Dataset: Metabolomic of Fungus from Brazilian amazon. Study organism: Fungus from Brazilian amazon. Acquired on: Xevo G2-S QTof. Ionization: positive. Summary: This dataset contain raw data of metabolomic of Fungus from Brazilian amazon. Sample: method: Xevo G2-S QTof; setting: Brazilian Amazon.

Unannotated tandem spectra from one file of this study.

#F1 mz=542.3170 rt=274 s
BEGIN PEAKS
102.0138;5
110.0199;3
111.0220;4
120.0242;6
453.2376;5
484.2815;4
493.2686;6
511.2810;10
512.2836;4
542.3236;100
END PEAKS

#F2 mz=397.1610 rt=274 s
BEGIN PEAKS
311.0933;63
318.1252;17
321.1137;29
325.1087;20
339.1248;100
340.1260;25
346.1197;28
347.1244;18
349.1085;37
397.1642;26
END PEAKS

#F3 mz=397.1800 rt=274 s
BEGIN PEAKS
397.1666;100
397.2375;3
END PEAKS

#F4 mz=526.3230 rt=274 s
BEGIN PEAKS
247.1449;7
437.2448;11
495.2859;71
496.2903;24
497.2913;5
526.3292;100
END PEAKS

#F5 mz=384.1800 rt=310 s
BEGIN PEAKS
297.1111;11
306.1227;17
307.1277;14
309.1096;16
310.1157;15
323.1282;75
324.1315;100
325.1348;22
338.1480;19
339.1553;13
END PEAKS

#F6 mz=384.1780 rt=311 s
BEGIN PEAKS
323.1347;72
338.1537;89
339.1639;100
354.1462;74
END PEAKS

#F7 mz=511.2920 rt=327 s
BEGIN PEAKS
219.1496;1
247.1434;4
265.1547;10
266.1580;1
346.2112;8
347.2148;2
511.2910;100
END PEAKS

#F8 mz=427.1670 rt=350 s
BEGIN PEAKS
311.0913;35
326.1144;21
327.1179;7
339.1224;19
348.1353;12
363.1589;11
381.1695;100
382.1727;29
409.1645;72
410.1677;21
END PEAKS

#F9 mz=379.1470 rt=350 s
BEGIN PEAKS
309.1094;25
333.1089;22
337.1048;60
338.1074;17
345.1099;16
346.1175;100
347.1210;32
348.1324;21
349.1046;46
351.1195;21
END PEAKS

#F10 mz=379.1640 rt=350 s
BEGIN PEAKS
379.1506;100
END PEAKS

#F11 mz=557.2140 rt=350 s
BEGIN PEAKS
393.1682;100
394.1716;29
395.1737;6
557.2148;48
END PEAKS
